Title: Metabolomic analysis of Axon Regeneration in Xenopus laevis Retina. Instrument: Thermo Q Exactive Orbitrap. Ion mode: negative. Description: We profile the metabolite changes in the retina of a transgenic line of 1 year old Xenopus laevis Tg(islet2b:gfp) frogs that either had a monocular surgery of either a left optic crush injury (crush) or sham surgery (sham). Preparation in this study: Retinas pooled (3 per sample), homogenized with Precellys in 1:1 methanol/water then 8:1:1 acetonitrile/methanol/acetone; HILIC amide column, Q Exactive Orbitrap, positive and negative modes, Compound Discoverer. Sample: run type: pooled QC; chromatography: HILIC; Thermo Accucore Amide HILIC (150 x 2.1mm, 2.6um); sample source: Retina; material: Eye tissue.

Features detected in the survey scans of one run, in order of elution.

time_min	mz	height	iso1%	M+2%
3.52	112.9870	1.7e4	-	-
3.54	805.5795	6.0e3	-	-
3.55	336.0779	7.6e4	-	-
3.55	248.9604	7.5e4	-	-
3.55	381.1602	7.5e4	29	32
3.55	129.9747	7.2e4	-	-
3.55	178.8796	6.9e4	-	-
3.55	68.9944	6.7e4	-	-
3.55	328.1279	6.6e4	-	-
3.55	135.9699	6.3e4	-	-
3.55	345.1834	6.2e4	17	-
3.55	125.8980	5.8e4	13	43
3.55	300.0968	5.2e4	-	-
3.55	218.8168	5.2e4	-	-
3.55	220.8139	5.2e4	-	-
3.55	314.1124	4.1e4	-	-
3.55	139.0009	4.0e4	-	-
3.55	146.9650	3.4e4	-	-
3.55	114.0162	3.4e4	-	-
3.55	191.8545	3.4e4	-	-
3.55	206.0123	3.4e4	-	-
3.55	298.0964	3.1e4	-	-
3.55	180.8778	3.0e4	-	-
3.55	316.9479	3.0e4	-	-
3.55	227.7934	3.0e4	-	-
3.55	241.7576	3.0e4	-	-
3.55	142.8956	2.9e4	-	-
3.55	164.0039	2.6e4	-	-
3.55	287.1514	2.5e4	-	-
3.55	325.1845	2.5e4	-	-
3.55	128.9318	2.4e4	-	-
3.55	321.1028	2.3e4	-	-
3.55	219.8550	2.2e4	-	-
3.55	287.0780	2.2e4	-	-
3.55	293.0893	2.1e4	-	-
3.55	159.8443	2.1e4	-	-
3.55	114.9886	2.1e4	-	-
3.55	284.0808	2.1e4	-	-
3.55	138.0186	2.0e4	-	-
3.55	224.8265	2.0e4	-	-
3.55	171.8702	1.9e4	-	-
3.55	226.9658	1.8e4	-	-
3.55	222.8110	1.8e4	-	-
3.55	239.7601	1.8e4	-	-
3.55	180.8128	1.7e4	-	-
3.55	222.8295	1.7e4	-	-
3.55	273.8273	1.7e4	-	-
3.55	119.9458	1.6e4	-	-
3.55	384.9356	1.6e4	-	-
3.55	209.0037	1.6e4	-	-
3.55	246.8049	1.6e4	-	-
3.55	118.0035	1.6e4	-	-
3.55	275.8241	1.6e4	-	-
3.55	126.8799	1.6e4	-	-
3.55	270.0651	1.6e4	-	-
3.55	153.9912	1.5e4	-	-
3.55	318.0871	1.4e4	-	-
3.55	203.9466	1.4e4	-	-
3.55	308.9980	1.4e4	-	-
3.55	215.8681	1.3e4	-	-
3.55	129.0546	1.3e4	-	-
3.55	175.9679	1.3e4	-	-
3.55	196.9463	1.3e4	-	-
3.55	300.0312	1.3e4	-	-
3.55	339.1999	1.3e4	-	-
3.55	145.0496	1.2e4	-	-
3.55	158.0714	1.2e4	-	-
3.55	217.8652	1.2e4	-	-
3.55	244.8066	1.2e4	-	-
3.55	264.9345	1.2e4	-	-
3.55	265.8510	1.2e4	-	-
3.55	203.8438	1.1e4	-	-
3.55	144.8939	1.1e4	-	-
3.55	130.9555	1.1e4	-	-
3.55	188.8606	1.1e4	-	-
3.55	238.9315	1.1e4	-	-
3.55	253.8267	1.0e4	-	-
3.55	209.0612	1.0e4	-	-
3.55	213.8024	9.9e3	-	-
3.55	148.9056	9.6e3	-	-
3.55	117.0195	9.3e3	-	-
3.55	117.0545	9.1e3	-	-
3.55	215.1316	9.1e3	-	-
3.55	332.9221	8.7e3	-	-
3.55	211.8304	8.4e3	-	-
3.55	238.8580	8.3e3	-	-
3.55	257.0465	8.2e3	-	-
3.55	174.9911	8.1e3	-	-
3.55	189.0162	8.0e3	-	-
3.55	104.9527	8.0e3	-	-
3.55	297.8691	8.0e3	-	-
3.55	238.0928	7.9e3	-	-
3.55	121.9119	7.8e3	-	-
3.55	157.0097	7.7e3	-	-
3.55	199.8229	7.7e3	-	-
3.55	182.8097	7.6e3	-	-
3.55	163.8461	7.6e3	-	-
3.55	150.0022	7.2e3	-	-
3.55	240.8551	6.6e3	-	-
3.55	204.7910	6.5e3	-	-
3.55	245.7522	6.3e3	-	-
3.55	111.0188	6.1e3	-	-
3.55	251.1149	5.8e3	-	-
3.55	146.8909	5.7e3	-	-
3.55	486.0683	5.6e3	-	-
3.55	186.8633	5.5e3	-	-
3.55	297.1530	5.2e3	-	-
3.55	237.0887	5.2e3	-	-
3.55	206.7886	4.6e3	-	-
3.55	143.8640	4.5e3	-	-
3.55	100.9035	4.4e3	-	-
3.57	178.8147	8.3e4	-	-
3.57	158.8458	8.3e4	-	-
3.57	159.8685	8.2e4	-	-
3.57	128.9585	8.1e4	-	-
3.57	246.1246	7.2e4	16	-
3.57	125.8991	6.9e4	11	36
3.57	170.8701	5.8e4	-	-
3.57	144.9908	5.8e4	-	-
3.57	148.9488	5.7e4	17	-
3.57	176.8166	5.6e4	-	-
3.57	209.8333	5.3e4	-	-
3.57	259.8162	4.2e4	-	-
3.57	172.8670	4.0e4	-	-
3.57	161.8415	4.0e4	-	-
3.57	166.8324	3.4e4	-	-
3.57	118.0134	3.3e4	-	-
3.57	169.8733	2.9e4	-	-
3.57	305.9633	2.8e4	-	-
3.57	231.0708	2.7e4	-	-
3.57	219.0904	2.7e4	-	-
3.57	307.9608	2.7e4	-	-
3.57	145.9407	2.6e4	-	-
3.57	146.9074	2.5e4	-	-
3.57	130.9826	2.1e4	-	-
3.57	264.1354	2.1e4	-	-
3.57	249.9417	1.8e4	-	-
3.57	293.1760	1.7e4	-	-
3.57	180.8116	1.7e4	-	-
3.57	157.9667	1.7e4	-	-
3.57	249.0992	1.7e4	-	-
3.57	243.7551	1.7e4	-	-
3.57	124.9539	1.5e4	-	-
3.57	214.8795	1.5e4	-	-
3.57	192.0508	1.3e4	-	-
3.57	110.9988	1.3e4	-	-
3.57	594.3219	1.3e4	-	-
3.57	107.9845	1.3e4	-	-
3.57	436.0714	1.2e4	-	-
3.57	267.7479	1.2e4	-	-
3.57	87.7214	1.2e4	-	-
3.57	211.8053	1.1e4	-	-
3.57	103.0137	1.1e4	-	-
3.57	272.9591	1.0e4	-	-
3.57	339.2329	1.0e4	-	-
3.57	258.8189	1.0e4	-	-
3.57	157.8621	1.0e4	-	-
3.57	387.0781	9.6e3	-	-
3.57	115.0025	9.5e3	-	-
3.57	141.8670	9.4e3	-	-
3.57	268.1820	9.3e3	-	-
3.57	144.8926	9.0e3	-	-
3.57	309.9584	8.5e3	-	-
3.57	164.8990	8.5e3	-	-
3.57	423.2072	8.2e3	-	-
3.57	119.9927	8.1e3	-	-
3.57	252.0140	8.1e3	-	-
3.57	177.8439	7.6e3	-	-
3.57	300.0930	7.4e3	-	-
3.57	408.1788	7.1e3	-	-
3.57	223.0020	6.9e3	-	-
3.57	87.7226	5.4e3	-	-
3.57	325.1073	4.1e3	-	-
3.59	174.9552	1.9e4	-	-
3.59	204.9435	1.5e4	-	-
3.59	167.9310	1.0e4	-	-
3.59	135.9118	9.9e3	-	-
3.59	223.8491	7.2e3	-	-
3.59	131.9892	5.6e3	-	-
3.59	258.9158	5.5e3	-	-
3.59	187.8621	4.4e3	-	-
3.62	178.8796	3.4e4	-	-
3.64	638.2715	5.4e3	-	-
3.64	501.2817	4.6e3	-	-
3.68	189.8573	5.0e4	-	-
3.68	193.8149	4.1e4	-	-
3.68	172.0738	4.7e3	-	-
3.68	112.9879	4.0e3	-	-
3.69	107.9926	5.3e4	-	-
3.69	166.8323	1.8e4	-	-
3.69	104.9527	8.7e3	-	-
3.69	438.2432	4.2e3	-	-
3.73	526.2844	9.3e3	-	-
3.73	226.9960	5.2e3	-	-
3.73	195.0503	4.8e3	-	-
3.73	587.2739	4.5e3	-	-
3.75	526.2938	4.2e3	-	-
3.78	135.9699	5.1e4	-	-
3.78	159.8685	4.8e4	-	-
3.78	94.9796	4.4e4	-	-
